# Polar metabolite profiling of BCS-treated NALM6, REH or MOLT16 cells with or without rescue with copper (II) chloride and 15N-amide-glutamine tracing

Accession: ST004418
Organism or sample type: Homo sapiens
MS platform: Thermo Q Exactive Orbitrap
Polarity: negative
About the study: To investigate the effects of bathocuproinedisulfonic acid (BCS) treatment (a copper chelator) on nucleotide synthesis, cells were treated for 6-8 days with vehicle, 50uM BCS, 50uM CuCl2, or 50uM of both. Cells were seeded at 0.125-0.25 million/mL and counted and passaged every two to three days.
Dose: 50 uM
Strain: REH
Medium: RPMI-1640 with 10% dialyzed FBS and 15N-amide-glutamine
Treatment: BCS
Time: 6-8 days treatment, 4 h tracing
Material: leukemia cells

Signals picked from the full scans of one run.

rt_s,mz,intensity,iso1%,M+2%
145,107.026,2.7e5,-,-
145,152.048,2.4e5,-,-
145,255.061,2.4e5,-,-
145,150.033,2.2e5,-,-
145,183.104,2.1e5,-,-
145,144.058,2.0e5,-,-
145,458.069,1.8e5,-,-
145,146.074,1.6e5,-,-
145,146.038,1.6e5,-,-
146,497.094,4.8e5,25,-
146,257.177,2.4e5,-,-
146,229.024,2.2e5,-,-
146,312.997,1.7e5,-,-
147,136.055,2.1e6,10,-
147,518.052,1.7e6,18,-
147,141.984,1.1e6,-,-
147,515.982,1.1e6,19,-
147,137.037,8.2e5,-,-
147,122.027,7.8e5,-,-
147,703.997,6.0e5,-,-
147,153.024,5.8e5,-,-
147,167.048,5.8e5,-,-
147,274.004,5.5e5,17,-
147,134.050,5.2e5,-,-
147,150.045,5.1e5,-,-
147,112.042,4.7e5,-,-
147,253.047,4.7e5,-,-
147,129.058,4.7e5,-,-
147,491.107,3.9e5,18,-
147,143.981,3.8e5,-,-
147,94.030,3.4e5,-,-
147,93.046,3.4e5,-,-
147,241.146,3.3e5,-,-
147,139.053,3.0e5,-,-
147,584.111,2.9e5,22,-
147,140.037,2.8e5,-,-
147,128.995,2.8e5,-,-
147,173.120,2.7e5,-,-
147,278.033,2.4e5,-,-
147,106.018,2.4e5,-,-
147,207.013,2.3e5,-,-
147,213.079,1.8e5,-,-
147,396.034,1.8e5,-,-
147,267.063,1.6e5,-,-
147,561.149,1.6e5,22,-
148,133.043,2.1e6,-,-
148,107.063,1.4e6,14,-
148,117.048,4.9e5,-,-
148,105.047,4.7e5,-,-
148,278.013,3.3e5,-,-
148,157.088,3.1e5,-,-
148,176.037,2.2e5,-,-
149,394.966,1.9e6,15,6
150,147.058,7.6e5,-,-
150,177.032,6.5e5,-,-
150,870.590,3.2e5,37,-
150,794.556,2.5e5,-,-
150,123.017,2.2e5,-,-
150,162.041,2.0e5,-,-
150,886.555,1.8e5,-,-
150,165.998,1.6e5,-,-
150,137.026,1.6e5,-,-
151,461.042,2.4e6,21,4
151,183.996,4.4e5,-,-
151,620.042,3.7e5,31,-
151,337.992,3.3e5,8,-
151,805.986,2.0e5,-,-
152,290.991,3.6e5,-,-
152,591.160,2.1e5,-,-
154,183.014,1.9e5,-,-
157,260.029,6.9e5,31,-
157,135.048,2.3e5,-,-
158,135.054,6.0e5,-,-
158,261.938,5.5e5,-,-
158,135.100,3.6e5,-,-
158,192.068,2.8e5,-,-
158,131.038,2.2e5,-,-
158,189.079,1.8e5,-,-
158,210.024,1.8e5,-,-
158,520.072,1.6e5,-,-
160,337.981,2.0e5,-,-
160,185.083,1.9e5,-,-
160,128.010,1.8e5,-,-
161,126.013,6.1e5,-,-
163,364.062,2.4e6,17,4
163,247.073,3.8e5,-,-
163,519.071,3.7e5,-,-
163,219.078,1.9e5,-,-
164,170.011,7.3e5,-,-
164,163.053,6.6e5,-,-
164,310.003,4.9e5,12,-
164,413.943,3.9e5,26,16
164,151.042,2.1e5,-,-
164,384.964,1.7e5,11,-
166,193.063,4.7e5,-,-
166,116.027,1.6e5,-,-
167,109.042,2.0e6,-,-
167,107.038,8.1e5,-,-
167,121.054,6.2e5,-,-
167,118.043,6.1e5,-,-
